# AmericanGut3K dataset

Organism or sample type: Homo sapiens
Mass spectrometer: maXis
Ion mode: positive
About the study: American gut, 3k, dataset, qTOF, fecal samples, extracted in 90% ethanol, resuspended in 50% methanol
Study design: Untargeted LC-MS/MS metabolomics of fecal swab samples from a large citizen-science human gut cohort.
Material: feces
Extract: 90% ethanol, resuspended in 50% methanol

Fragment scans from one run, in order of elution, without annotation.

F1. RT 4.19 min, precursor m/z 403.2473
121.1020[20] | 147.1180[23] | 159.1168[21] | 171.0799[16] | 181.1014[26] | 185.1291[19] | 197.1281[19] | 209.1319[19] | 225.1248[17] | 243.1520[16] | 321.2218[27] | 339.2283[66] | 349.2224[45] | 367.2234[100] | 368.2227[26] | 369.2413[20] | 385.2389[68] | 386.2444[23]

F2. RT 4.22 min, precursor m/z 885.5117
121.0678[4] | 235.1326[5] | 247.1693[7] | 339.2338[5] | 343.1682[23] | 349.1402[4] | 509.2491[7] | 510.2477[13] | 521.3036[6] | 635.3405[18] | 636.3503[9] | 760.4219[22] | 761.4366[13] | 762.4324[5] | 790.4550[5] | 882.4926[5] | 883.5082[9] | 885.5114[100]

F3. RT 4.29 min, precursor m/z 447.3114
93.0691[24] | 107.0830[16] | 109.0996[22] | 128.0900[19] | 171.0827[15] | 175.1465[21] | 183.1193[15] | 273.1804[44] | 285.1848[32] | 355.2301[16] | 393.2834[18] | 411.2914[58] | 413.2684[16] | 428.3272[16] | 429.2938[48] | 430.2950[20] | 431.3160[16] | 447.3060[100]

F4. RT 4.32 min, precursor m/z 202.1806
123.0813[8] | 130.0637[7] | 156.1712[6] | 174.1864[38] | 178.9810[7] | 184.1682[29] | 202.1828[100]

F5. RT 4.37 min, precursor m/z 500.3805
105.0705[13] | 117.0922[95] | 131.0845[11] | 175.1339[57] | 176.1158[12] | 199.1328[14] | 205.0820[13] | 233.1730[63] | 241.1445[13] | 251.1907[12] | 291.2138[27] | 304.1316[12] | 316.1039[11] | 445.2650[11] | 483.3517[100] | 484.3558[32] | 497.1988[16] | 498.1906[19]

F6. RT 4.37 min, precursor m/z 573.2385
89.0598[33] | 121.0990[16] | 126.0886[16] | 143.1047[61] | 181.1124[16] | 212.0849[17] | 308.0719[20] | 310.1212[26] | 311.1313[15] | 322.1254[43] | 324.1390[69] | 438.1231[18] | 443.1844[27] | 452.1972[17] | 454.2006[71] | 557.3598[20] | 571.3735[16] | 573.2427[100]

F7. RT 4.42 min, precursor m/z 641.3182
89.0578[14] | 177.1131[17] | 201.1338[18] | 225.0959[18] | 242.1391[16] | 261.1818[16] | 265.1421[16] | 301.1555[62] | 302.1509[24] | 374.1529[16] | 429.1661[41] | 431.1845[26] | 480.2103[14] | 516.2375[100] | 517.2510[20] | 595.3076[16] | 639.2924[23] | 641.3257[65]

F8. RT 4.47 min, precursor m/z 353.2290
114.0554[7] | 128.0600[9] | 131.1225[8] | 140.0644[7] | 149.0972[7] | 190.0482[7] | 253.1884[7] | 255.1762[8] | 257.0870[9] | 268.1385[9] | 289.2104[7] | 297.2312[8] | 299.0963[12] | 337.1538[7] | 338.0322[8] | 344.2307[10] | 351.2024[10] | 353.2299[100]

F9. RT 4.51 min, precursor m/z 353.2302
84.0771[5] | 89.0590[5] | 113.0543[5] | 127.0742[4] | 143.0790[5] | 188.8142[5] | 207.1118[7] | 227.1048[5] | 230.1438[5] | 273.0595[5] | 286.9804[5] | 288.9868[5] | 319.1420[6] | 335.1752[5] | 335.2234[6] | 335.7300[4] | 351.2216[10] | 353.2308[100]

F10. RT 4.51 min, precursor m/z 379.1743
121.0995[13] | 125.0255[9] | 138.0991[13] | 159.0785[7] | 165.0685[10] | 174.0687[8] | 181.1653[9] | 245.1404[8] | 253.1121[11] | 277.1412[12] | 302.1626[10] | 319.1454[26] | 320.1634[9] | 327.1958[9] | 343.1628[8] | 343.1952[10] | 363.2919[11] | 379.1723[100]

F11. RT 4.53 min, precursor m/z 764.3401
133.0855[13] | 221.1356[16] | 225.0643[37] | 251.0805[64] | 252.0862[26] | 269.0934[100] | 508.5087[15] | 515.2340[25] | 518.2179[14] | 560.2477[84] | 561.2555[47] | 603.3521[17] | 637.2721[16] | 747.3329[14] | 760.4484[16] | 761.3815[14] | 762.4602[24] | 764.3381[51]

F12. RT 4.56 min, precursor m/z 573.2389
86.0976[12] | 89.0564[13] | 171.1362[16] | 201.0669[13] | 265.0868[12] | 266.0994[21] | 274.1688[15] | 292.1133[29] | 305.1295[12] | 306.1262[30] | 307.1298[29] | 308.1432[16] | 309.1461[13] | 332.1154[21] | 454.1983[37] | 455.2041[23] | 571.2866[18] | 573.2351[100]

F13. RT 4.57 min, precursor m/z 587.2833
122.0594[11] | 133.0845[24] | 157.1038[13] | 171.1519[15] | 239.1205[12] | 267.1001[11] | 271.1161[12] | 273.1267[19] | 280.0854[14] | 297.1234[16] | 298.1331[12] | 299.1383[86] | 300.1384[16] | 308.1413[15] | 524.2547[12] | 578.8191[20] | 585.2565[30] | 587.2864[100]

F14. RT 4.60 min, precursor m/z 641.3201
117.0925[12] | 123.0221[12] | 133.0668[12] | 161.1283[14] | 177.1306[14] | 254.1427[13] | 255.1512[13] | 301.1536[90] | 303.1768[23] | 429.1645[49] | 430.1722[12] | 431.1782[16] | 516.2371[100] | 517.0680[11] | 517.2325[29] | 568.5833[12] | 609.3473[12] | 641.3173[78]

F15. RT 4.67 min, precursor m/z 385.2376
93.0606[9] | 95.0888[15] | 101.0567[8] | 131.0838[12] | 147.1183[12] | 161.0969[16] | 173.0958[14] | 175.1114[13] | 213.1295[21] | 214.1323[9] | 231.1451[10] | 249.1539[9] | 313.1720[7] | 362.1871[13] | 367.2284[18] | 383.1608[19] | 383.3213[7] | 385.2344[100]

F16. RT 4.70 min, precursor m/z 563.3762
126.0914[2] | 133.0885[4] | 146.0909[2] | 175.0928[2] | 185.1287[2] | 194.0866[2] | 279.2355[2] | 283.1883[2] | 305.1591[2] | 317.1709[3] | 332.2156[2] | 413.2928[2] | 427.2097[2] | 521.1600[2] | 543.2442[3] | 560.3008[2] | 561.3458[4] | 563.3735[100]

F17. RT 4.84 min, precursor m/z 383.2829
171.1381[100] | 172.1415[14] | 365.2535[13] | 366.2556[2]

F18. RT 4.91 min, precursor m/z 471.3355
89.0596[3] | 133.0858[3] | 171.1383[100] | 172.1415[12] | 177.1119[2] | 453.3055[15] | 454.3087[5] | 471.3347[4]

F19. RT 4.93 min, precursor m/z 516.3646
89.0598[4] | 133.0858[4] | 171.1382[100] | 172.1417[12] | 177.1120[2] | 497.3317[17] | 498.3364[5] | 514.3581[22]

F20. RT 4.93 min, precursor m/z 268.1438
81.0711[11] | 89.0585[8] | 118.9999[9] | 121.1039[10] | 130.0509[10] | 139.0522[11] | 161.0645[10] | 171.1394[52] | 177.0497[9] | 189.0432[12] | 196.0861[8] | 197.0919[12] | 205.0899[16] | 207.0523[19] | 209.1086[11] | 233.0727[8] | 251.0758[28] | 268.1418[100]

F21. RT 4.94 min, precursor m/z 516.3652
89.0593[4] | 133.0860[4] | 171.1381[100] | 172.1418[12] | 497.3324[18] | 498.3345[4] | 514.3589[21]

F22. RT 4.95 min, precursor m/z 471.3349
89.0591[3] | 133.0866[2] | 171.1380[100] | 172.1414[9] | 453.3058[16] | 454.3073[5] | 471.3345[4]

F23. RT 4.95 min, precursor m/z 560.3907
89.0596[5] | 133.0856[5] | 171.1382[100] | 172.1416[10] | 177.1116[3] | 541.3582[22] | 542.3611[6] | 558.3843[54] | 560.3880[3]

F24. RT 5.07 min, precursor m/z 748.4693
87.0431[11] | 89.0573[11] | 120.0920[8] | 145.0980[7] | 171.1389[100] | 172.1450[10] | 175.0939[11] | 307.2597[7] | 359.1826[6] | 372.2600[7] | 411.2544[9] | 418.3434[8] | 446.2453[7] | 545.2887[8] | 670.5087[8] | 696.4281[7] | 731.4399[13] | 748.4735[50]

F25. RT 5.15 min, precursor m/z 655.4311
98.9834[17] | 145.1020[7] | 155.1002[6] | 165.1288[7] | 171.1363[8] | 213.1666[6] | 241.1845[8] | 267.1825[6] | 325.2571[30] | 335.2337[6] | 353.2486[22] | 371.2578[100] | 372.2628[27] | 389.2700[66] | 390.2751[11] | 411.2438[7] | 595.2700[11] | 653.3074[8]

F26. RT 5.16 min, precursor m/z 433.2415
83.0508[3] | 85.0288[5] | 119.0855[100] | 120.0891[11] | 129.0568[5] | 133.0651[8] | 135.0797[31] | 136.0829[6] | 147.0637[8] | 281.1399[13] | 324.1112[4] | 397.3144[3] | 415.2109[30] | 415.3195[3] | 416.2188[9] | 423.1681[4] | 431.2656[2] | 431.3300[3]

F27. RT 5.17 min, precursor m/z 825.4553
159.0618[3] | 173.1334[5] | 203.1754[3] | 243.1286[3] | 389.2684[11] | 416.2007[3] | 433.2479[4] | 437.0733[3] | 437.1961[100] | 438.1954[20] | 439.2014[5] | 474.3185[3] | 696.1777[4] | 820.4614[4] | 821.4412[4] | 822.4344[5] | 823.3718[4] | 823.4517[4]

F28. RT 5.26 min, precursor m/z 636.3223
131.0850[10] | 143.0824[12] | 161.0573[10] | 171.1175[19] | 199.1483[100] | 200.1538[16] | 257.1867[10] | 259.1667[38] | 305.1582[10] | 313.2734[10] | 319.1886[13] | 335.1658[10] | 399.2112[9] | 499.2501[13] | 559.2776[53] | 560.2695[16] | 581.2598[9] | 636.3229[12]

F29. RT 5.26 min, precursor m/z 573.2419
185.1535[18] | 250.1008[19] | 274.1021[8] | 276.1184[12] | 290.1341[39] | 291.1388[10] | 292.1495[27] | 308.1452[25] | 316.1138[8] | 316.1517[10] | 420.2043[10] | 438.2075[52] | 439.2092[25] | 464.1860[18] | 465.1877[9] | 557.2427[38] | 558.2521[10] | 573.2396[100]

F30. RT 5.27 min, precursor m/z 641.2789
81.0710[9] | 133.0879[10] | 199.1483[29] | 201.1544[8] | 218.1612[9] | 253.2242[9] | 259.1684[12] | 313.2748[15] | 314.2809[8] | 339.2579[7] | 461.2137[10] | 519.2459[8] | 521.2403[15] | 579.2708[9] | 581.2686[14] | 582.2646[11] | 639.3010[61] | 641.2760[100]
